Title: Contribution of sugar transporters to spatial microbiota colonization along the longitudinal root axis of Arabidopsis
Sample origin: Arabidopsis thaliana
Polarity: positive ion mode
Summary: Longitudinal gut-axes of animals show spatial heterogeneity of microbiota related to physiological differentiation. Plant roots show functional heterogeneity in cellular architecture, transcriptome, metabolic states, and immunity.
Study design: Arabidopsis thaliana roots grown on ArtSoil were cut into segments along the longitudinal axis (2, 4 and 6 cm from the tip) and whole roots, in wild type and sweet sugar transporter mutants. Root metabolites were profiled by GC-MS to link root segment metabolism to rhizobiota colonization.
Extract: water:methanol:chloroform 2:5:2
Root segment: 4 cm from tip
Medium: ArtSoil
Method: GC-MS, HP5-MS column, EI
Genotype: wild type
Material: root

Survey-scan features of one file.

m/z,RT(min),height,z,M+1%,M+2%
244.113,14.63,4.5e3,-,-,-
344.147,14.63,3.8e3,-,-,-
376.173,14.63,3.6e3,1,39,23
114.037,14.63,3.6e3,-,-,-
151.041,14.63,3.5e3,-,-,-
207.031,14.63,3.4e3,-,-,-
234.107,14.63,2.7e3,-,-,-
215.087,14.63,2.7e3,-,-,-
145.059,14.63,2.5e3,-,-,-
332.161,14.63,2.3e3,-,-,-
115.046,14.63,2.3e3,-,-,-
131.082,14.67,3.3e3,-,-,-
156.118,14.67,3.4e3,-,-,-
244.086,14.67,2.9e3,-,-,-
174.111,14.68,3.6e3,-,-,-
273.110,14.69,4.1e3,1,29,-
205.104,14.70,1.6e4,1,21,9
303.116,14.70,1.1e4,1,27,-
172.094,14.70,4.3e3,-,-,-
66.020,14.70,3.5e3,-,-,-
406.173,14.70,3.1e3,1,34,18
133.013,14.71,4.9e3,-,-,-
206.100,14.71,4.0e3,-,-,-
143.052,14.71,3.4e3,-,-,-
203.088,14.71,3.0e3,-,-,-
345.133,14.71,2.4e3,-,-,-
218.108,14.72,1.7e4,-,-,-
191.090,14.72,1.3e4,1,20,6
361.165,14.72,9.1e3,1,35,-
189.076,14.72,9.1e3,-,-,-
450.206,14.72,6.4e3,1,47,26
219.103,14.72,6.2e3,1,23,-
129.068,14.72,6.1e3,-,-,-
169.067,14.72,4.8e3,1,21,-
333.168,14.72,4.3e3,-,-,-
232.094,14.72,3.3e3,-,-,-
467.208,14.72,3.3e3,-,-,-
127.024,14.72,3.3e3,-,-,-
241.075,14.72,3.1e3,-,-,-
331.152,14.72,2.9e3,-,-,-
257.101,14.72,2.8e3,-,-,-
231.091,14.72,2.5e3,-,-,-
305.138,14.72,3.6e3,-,-,-
467.211,14.72,3.5e3,1,49,21
228.066,14.72,3.1e3,-,-,-
259.113,14.72,2.2e3,-,-,-
299.238,14.75,7.8e3,1,28,7
117.036,14.75,1.6e4,1,11,7
129.036,14.75,6.7e3,-,-,-
324.155,14.77,2.6e3,-,-,-
134.046,14.77,2.5e3,-,-,-
73.123,14.78,4.3e3,1,12,-
233.122,14.78,2.2e3,-,-,-
129.070,14.78,1.2e4,-,-,-
103.056,14.78,9.0e3,1,11,-
229.106,14.78,5.9e3,-,-,-
189.075,14.78,5.5e3,1,24,-
89.041,14.78,5.5e3,-,-,-
133.050,14.78,4.9e3,-,-,-
291.123,14.78,2.6e3,1,33,-
157.067,14.78,1.5e4,1,15,6
160.078,14.78,1.1e4,-,-,-
161.082,14.78,2.5e3,-,-,-
201.102,14.79,3.1e3,-,-,-
133.014,14.79,3.0e3,-,-,-
100.065,14.79,2.3e3,-,-,-
218.101,14.82,6.6e3,-,-,-
333.133,14.83,2.3e3,1,33,-
217.087,14.83,5.3e3,-,-,-
281.049,14.88,2.8e3,-,-,-
244.086,14.88,7.1e3,-,-,-
204.098,14.89,1.7e4,-,-,-
331.154,14.89,8.2e3,1,33,16
221.083,14.89,5.1e3,1,25,15
230.109,14.89,2.8e3,-,-,-
129.071,14.89,1.8e4,-,-,-
117.036,14.89,1.7e4,1,12,10
307.154,14.89,1.3e4,1,35,15
103.056,14.89,1.3e4,1,11,-
189.075,14.89,1.1e4,1,22,-
191.090,14.89,1.0e4,1,22,10
229.105,14.89,8.7e3,-,-,-
305.139,14.89,7.3e3,-,-,-
345.171,14.89,7.1e3,1,31,16
89.041,14.89,6.5e3,1,12,-
133.047,14.89,5.9e3,-,-,-
421.202,14.89,4.2e3,-,-,-
231.117,14.89,3.9e3,-,-,-
306.145,14.89,3.5e3,-,-,-
419.190,14.89,2.8e3,-,-,-
259.115,14.89,2.6e3,1,28,-
83.049,14.89,2.6e3,-,-,-
133.013,14.89,5.4e3,-,-,-
277.145,14.89,4.6e3,-,-,-
322.153,14.89,3.8e3,1,26,-
255.121,14.89,3.6e3,-,-,-
291.124,14.89,3.3e3,-,-,-
183.083,14.89,2.8e3,-,-,-
217.092,14.94,5.5e3,-,-,-
374.127,14.94,6.5e3,-,-,-
